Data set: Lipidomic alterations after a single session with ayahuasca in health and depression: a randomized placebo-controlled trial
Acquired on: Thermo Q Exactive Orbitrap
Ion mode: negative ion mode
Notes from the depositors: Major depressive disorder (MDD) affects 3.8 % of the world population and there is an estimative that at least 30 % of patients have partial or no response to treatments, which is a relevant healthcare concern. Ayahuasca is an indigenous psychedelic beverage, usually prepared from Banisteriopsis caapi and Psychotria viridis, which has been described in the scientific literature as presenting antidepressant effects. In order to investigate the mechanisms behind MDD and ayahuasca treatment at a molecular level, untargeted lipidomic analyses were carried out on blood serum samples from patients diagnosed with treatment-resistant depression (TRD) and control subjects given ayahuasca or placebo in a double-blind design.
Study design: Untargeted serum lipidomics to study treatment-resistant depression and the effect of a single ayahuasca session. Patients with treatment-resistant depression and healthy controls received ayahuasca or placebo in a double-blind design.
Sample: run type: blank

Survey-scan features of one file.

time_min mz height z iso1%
12.41 195.103 1.6e5 - -
12.41 415.174 1.5e5 - -
12.41 355.249 1.3e5 - -
12.43 153.092 3.1e5 - -
12.43 281.175 2.2e5 - -
12.43 371.244 2.0e5 - -
12.43 279.164 1.9e5 - -
12.43 341.207 1.8e5 - -
12.43 323.090 1.5e5 - -
12.44 133.992 3.4e5 - -
12.44 144.111 2.1e5 - -
12.44 269.103 2.0e5 - -
12.44 355.213 2.0e5 - -
12.45 127.077 3.6e5 - -
12.45 643.555 2.4e5 - -
12.45 293.080 2.3e5 - -
12.45 241.072 2.2e5 - -
12.45 519.149 2.1e5 - -
12.45 169.051 2.1e5 - -
12.45 443.229 2.1e5 - -
12.45 214.109 2.1e5 - -
12.45 182.950 2.0e5 - -
12.45 424.388 2.0e5 - -
12.45 313.275 2.0e5 - -
12.45 495.442 1.9e5 - -
12.45 282.981 1.9e5 - -
12.45 297.135 1.9e5 - -
12.45 621.002 1.8e5 - -
12.46 298.247 4.2e5 - -
12.46 313.175 3.8e5 - -
12.46 411.179 3.0e5 - -
12.46 320.110 2.7e5 - -
12.46 478.230 2.2e5 - -
12.46 380.158 2.2e5 - -
12.46 353.014 2.1e5 - -
12.46 100.934 1.9e5 - -
12.46 670.574 1.8e5 - -
12.46 475.291 1.7e5 - -
12.46 351.252 1.7e5 - -
12.48 285.171 2.9e5 - -
12.48 295.096 2.7e5 - -
12.48 385.223 2.5e5 - -
12.48 371.280 2.3e5 - -
12.48 101.061 2.3e5 - -
12.48 469.158 2.0e5 - -
12.48 352.213 1.9e5 - -
12.48 425.195 1.9e5 - -
12.48 391.234 1.8e5 - -
12.49 325.201 2.8e5 - -
12.49 501.271 2.1e5 - -
12.49 287.994 2.0e5 - -
12.50 341.270 3.4e5 - -
12.50 487.291 2.2e5 - -
12.50 395.353 1.9e5 - -
12.50 467.374 1.8e5 - -
12.50 415.270 1.6e5 - -
12.51 197.082 2.8e5 - -
12.51 145.087 2.3e5 - -
12.51 317.124 2.1e5 - -
12.51 411.215 1.8e5 - -
12.51 397.224 1.5e5 - -
12.52 245.140 2.9e5 - -
12.52 401.254 2.6e5 - -
12.52 321.111 2.6e5 - -
12.52 459.224 2.2e5 - -
12.52 255.088 2.1e5 - -
12.52 397.200 2.0e5 - -
12.52 170.911 2.0e5 - -
12.52 277.129 1.9e5 - -
12.54 201.077 4.4e5 - -
12.54 357.156 2.3e5 - -
12.54 248.582 1.6e5 - -
12.55 125.995 3.0e5 - -
12.55 341.161 1.9e5 - -
12.55 431.192 1.8e5 - -
12.55 291.145 1.8e5 - -
12.55 361.012 1.7e5 - -
12.55 427.306 1.6e5 - -
12.56 159.103 2.9e5 - -
12.56 661.548 2.5e5 - -
12.56 309.205 2.3e5 - -
12.56 457.999 2.1e5 - -
12.56 531.317 2.0e5 - -
12.56 379.251 2.0e5 - -
12.56 347.208 2.0e5 - -
12.56 343.249 1.2e5 - -
12.57 473.239 3.1e5 - -
12.57 436.183 2.8e5 - -
12.57 447.224 2.2e5 - -
12.57 392.157 2.2e5 - -
12.57 445.208 2.1e5 - -
12.57 295.132 1.5e5 - -
12.58 211.098 2.6e5 - -
12.58 483.173 2.5e5 - -
12.58 355.153 2.4e5 - -
12.58 233.103 2.2e5 - -
12.58 377.967 2.1e5 - -
12.58 139.077 2.1e5 - -
12.58 141.023 2.0e5 - -
12.58 126.092 1.9e5 - -
12.60 149.061 2.0e5 - -
12.60 536.271 1.9e5 - -
12.60 135.045 1.9e5 - -
12.60 195.103 1.5e5 - -
12.61 467.313 2.1e5 - -
12.61 379.198 2.1e5 - -
12.61 509.252 2.1e5 - -
12.61 776.615 2.0e5 - -
12.61 475.175 1.8e5 - -
12.61 395.148 1.7e5 - -
12.62 378.141 1.5e5 - -
12.62 431.266 1.2e5 - -
12.63 253.108 2.1e5 - -
12.63 425.327 2.0e5 - -
12.63 151.077 1.5e5 - -
12.64 166.087 2.4e5 - -
12.64 302.999 2.2e5 - -
12.64 418.215 2.1e5 - -
12.64 424.180 1.9e5 - -
12.64 297.171 1.8e5 - -
12.66 517.301 2.4e5 - -
12.66 369.169 2.3e5 - -
12.66 126.905 2.3e5 - -
12.66 297.135 2.0e5 - -
12.66 111.045 1.6e5 - -
12.66 197.930 1.5e5 - -
12.67 194.989 2.3e5 - -
12.67 144.111 1.8e5 - -
12.68 367.153 3.5e5 - -
12.68 478.230 2.6e5 - -
12.68 215.010 2.1e5 - -
12.68 397.332 2.0e5 - -
12.68 501.307 1.9e5 - -
12.68 329.197 1.9e5 - -
12.68 325.106 1.8e5 - -
12.68 309.153 1.8e5 - -
12.68 443.045 1.6e5 - -
12.69 257.240 2.0e5 - -
12.69 509.352 1.9e5 - -
12.69 261.171 1.5e5 - -
12.69 621.001 1.4e5 - -
12.71 341.207 2.2e5 - -
12.71 385.224 1.6e5 - -
12.71 413.327 1.5e5 - -
12.72 670.574 2.3e5 - -
12.72 314.169 1.8e5 - -
12.72 459.224 1.7e5 - -
12.72 469.221 1.7e5 - -
12.72 525.247 1.5e5 - -
12.73 171.066 2.9e5 - -
12.73 135.045 2.4e5 - -
12.73 269.103 1.6e5 - -
12.73 411.216 1.5e5 - -
12.74 208.016 2.4e5 - -
12.74 387.239 1.9e5 - -
12.75 469.158 2.0e5 - -
12.75 541.323 1.6e5 - -
12.75 277.129 1.6e5 - -
12.75 125.061 1.6e5 - -
12.75 385.260 1.6e5 - -
12.75 186.031 1.5e5 - -
12.77 360.017 2.5e5 - -
12.77 228.041 1.9e5 - -
12.77 279.164 1.6e5 - -
12.77 371.281 1.6e5 - -
12.77 150.002 1.4e5 - -
12.78 283.119 2.1e5 - -
12.78 282.252 1.9e5 - -
12.78 420.188 1.7e5 - -
12.78 517.301 1.6e5 - -
12.79 243.088 3.1e5 - -
12.79 450.198 2.6e5 - -
12.79 126.093 2.1e5 - -
12.79 253.108 1.8e5 - -
12.79 378.141 1.5e5 - -
12.80 214.109 1.9e5 - -
12.80 355.213 1.4e5 - -
12.80 167.071 1.4e5 - -
12.80 397.245 1.3e5 - -
12.81 494.225 2.3e5 - -
12.81 153.023 2.0e5 - -
12.81 245.176 1.6e5 - -
12.82 353.138 4.5e5 - -
12.82 325.142 2.3e5 - -
12.82 383.317 2.2e5 - -
12.82 182.950 1.7e5 - -
12.82 409.182 1.7e5 - -
12.84 319.140 2.5e5 - -
12.84 341.161 2.3e5 - -
12.84 377.219 1.4e5 - -
12.85 343.140 1.8e5 - -
12.86 335.127 2.9e5 - -
12.86 256.200 1.9e5 - -
12.86 381.205 1.8e5 - -
12.87 497.168 4.2e5 - -
12.87 492.245 2.0e5 - -
12.87 379.198 1.8e5 - -
12.87 264.161 1.8e5 - -
12.87 145.087 1.7e5 - -
12.87 357.156 1.4e5 - -
12.89 381.169 2.8e5 - -
12.89 776.615 2.2e5 - -
12.89 325.106 2.0e5 - -
12.89 439.211 1.9e5 - -
12.89 425.276 1.8e5 - -
12.89 220.981 1.8e5 - -
12.89 337.106 1.6e5 - -
12.89 159.976 1.5e5 - -
12.89 421.164 1.4e5 - -
12.90 343.037 2.4e5 - -
12.90 380.157 2.0e5 - -
12.91 410.163 3.5e5 - -
12.91 108.997 3.0e5 - -
12.91 349.142 2.9e5 - -
12.91 353.174 2.7e5 - -
12.91 377.173 2.1e5 - -
12.91 395.166 2.0e5 - -
12.91 257.240 1.8e5 - -
12.91 415.174 1.8e5 - -
12.91 407.148 1.7e5 - -
12.91 357.132 1.5e5 - -
12.91 409.405 1.3e5 - -
12.92 341.137 3.4e5 - -
12.92 484.313 3.1e5 - -
12.92 166.087 1.9e5 - -
12.92 394.136 1.3e5 - -
12.93 307.096 3.5e5 - -
12.93 507.478 2.2e5 - -
12.93 253.085 2.0e5 - -
12.93 343.249 1.4e5 - -
12.95 495.442 2.5e5 - -
12.95 467.206 2.4e5 - -
12.95 128.035 2.4e5 - -
12.95 328.169 2.3e5 - -
12.95 231.124 1.7e5 - -
12.95 355.135 1.5e5 - -
12.96 206.975 3.6e5 - -
12.96 451.211 3.3e5 - -
12.96 396.146 3.2e5 - -
12.96 369.128 2.9e5 - -
12.96 334.971 1.9e5 - -
12.96 286.969 1.6e5 - -
12.96 433.244 1.6e5 - -
12.97 383.144 3.0e5 - -
12.97 311.127 2.9e5 - -
12.97 381.132 2.3e5 - -
12.97 335.236 2.2e5 - -
12.97 197.082 2.2e5 - -
12.97 317.125 1.6e5 - -
12.98 409.164 4.0e5 - -
12.98 323.127 2.5e5 - -
12.98 230.915 2.3e5 - -
12.98 287.994 1.9e5 - -
12.98 498.171 1.8e5 - -
12.98 214.153 1.8e5 - -
12.99 173.886 3.9e5 - -
12.99 260.946 3.4e5 - -
12.99 452.214 2.0e5 - -
12.99 486.309 1.7e5 - -
12.99 397.332 1.5e5 - -
12.99 453.191 1.4e5 - -
12.99 146.054 1.4e5 - -
13.01 420.188 1.8e5 - -
13.01 439.211 1.4e5 - -
13.01 261.098 1.4e5 - -
13.02 397.162 2.5e5 - -
13.02 144.870 2.5e5 - -
13.02 179.956 2.3e5 - -
13.02 146.867 2.3e5 - -
13.02 509.253 2.1e5 - -
13.03 309.111 3.9e5 - -
13.03 423.179 3.0e5 - -
13.03 259.082 2.7e5 - -
13.03 293.080 2.5e5 - -
13.03 356.172 1.8e5 - -
13.03 337.106 1.7e5 - -
13.03 157.908 1.7e5 - -
13.04 351.122 4.2e5 - -
13.04 255.088 2.7e5 - -
13.04 155.911 2.3e5 - -
13.04 453.226 2.1e5 - -
13.04 203.093 2.1e5 - -
13.04 395.148 2.0e5 - -
13.04 429.249 1.8e5 - -
13.04 343.212 1.6e5 - -
13.04 199.061 1.4e5 - -
13.06 485.307 4.4e5 - -
13.06 279.101 3.0e5 - -
13.06 200.905 1.9e5 - -
13.06 421.164 1.9e5 - -
13.06 214.109 1.4e5 - -
13.07 173.004 4.4e5 - -
13.07 339.158 2.6e5 - -
13.07 110.976 1.7e5 - -
13.08 337.142 3.0e5 - -
13.08 182.950 2.1e5 - -
13.08 177.906 1.8e5 - -
13.09 489.248 3.1e5 - -
13.09 459.260 2.2e5 - -
13.09 401.182 2.2e5 - -
13.09 339.122 2.1e5 - -
13.09 283.119 2.0e5 - -
13.09 561.288 2.0e5 - -
13.10 241.071 2.9e5 - -
13.10 187.061 2.7e5 - -
13.10 437.195 2.5e5 - -
13.10 159.976 2.3e5 - -
13.10 491.245 2.2e5 - -
13.10 449.195 2.0e5 - -
13.10 399.202 1.6e5 - -
13.11 116.929 3.2e5 - -
13.11 425.054 2.9e5 - -
13.11 130.992 2.8e5 - -
13.11 511.331 2.5e5 - -
13.11 619.300 2.1e5 - -
13.11 206.995 1.9e5 - -
13.11 412.981 1.8e5 - -
13.11 377.173 1.7e5 - -
13.11 165.067 1.7e5 - -
13.13 222.952 3.9e5 - -
13.13 197.930 3.1e5 - -
13.13 479.323 2.2e5 - -
13.13 445.258 2.1e5 - -
13.13 229.045 1.7e5 - -
13.13 487.254 1.6e5 - -
13.13 492.246 1.6e5 - -
13.14 591.280 4.4e5 1 52
13.14 289.129 4.1e5 - -
13.14 323.021 3.4e5 - -
13.14 351.158 2.2e5 - -
13.14 319.176 1.6e5 - -
13.15 618.299 4.4e5 - -
13.15 361.224 2.0e5 - -
13.15 425.327 1.5e5 - -
13.16 275.114 1.9e5 - -
13.16 291.145 1.8e5 - -
13.16 229.072 1.7e5 - -
13.17 470.279 4.1e5 - -
13.17 141.011 3.8e5 - -
13.17 125.043 3.4e5 - -
13.17 201.150 1.9e5 - -
13.17 253.144 1.7e5 - -
13.17 357.228 1.5e5 - -
13.19 365.956 2.7e5 - -
13.19 282.976 2.5e5 - -
13.19 277.936 2.5e5 - -
13.19 561.327 2.4e5 - -
13.19 269.103 1.9e5 - -
13.19 141.025 1.9e5 - -
13.19 361.989 1.5e5 - -
13.20 204.994 4.3e5 - -
13.20 213.077 3.7e5 - -
13.20 547.311 3.3e5 - -
13.20 159.103 2.7e5 - -
13.20 334.917 2.6e5 - -
13.20 496.927 2.3e5 - -
13.20 429.249 1.8e5 - -
13.20 299.223 1.5e5 - -
13.21 338.937 3.1e5 - -
13.21 399.239 2.3e5 - -
13.21 255.049 2.2e5 - -
13.22 444.985 4.3e5 - -
13.22 493.339 4.2e5 - -
13.22 332.920 4.0e5 - -
13.22 225.995 3.7e5 - -
13.22 364.979 3.5e5 - -
13.22 414.923 3.5e5 - -
13.22 231.124 2.2e5 - -
13.22 125.097 2.0e5 - -
13.22 127.040 2.0e5 - -
13.23 390.001 4.4e5 - -
13.23 520.281 3.9e5 - -
13.23 100.934 3.2e5 - -
13.23 431.030 2.9e5 - -
13.23 207.066 2.8e5 - -
13.23 450.198 2.6e5 - -
13.23 333.192 2.1e5 - -
13.23 447.223 2.0e5 - -
13.23 937.898 2.0e5 - -
13.23 150.002 1.9e5 - -
13.25 359.940 4.3e5 - -
13.25 250.982 2.4e5 - -
13.25 522.969 2.3e5 - -
13.25 122.061 2.1e5 - -
13.25 269.065 2.0e5 - -
13.25 419.229 1.9e5 - -
13.25 164.957 1.7e5 - -
13.25 551.344 1.5e5 - -
13.26 198.976 4.4e5 - -
13.26 602.974 3.9e5 - -
13.26 203.009 2.7e5 - -
13.26 225.038 2.7e5 - -
13.26 340.934 2.4e5 - -
13.26 217.090 2.1e5 - -
13.26 303.182 1.9e5 - -
13.26 523.945 1.8e5 - -
13.27 440.965 3.9e5 - -
13.27 209.067 3.9e5 - -
13.27 441.943 3.1e5 - -
13.27 483.002 2.7e5 - -
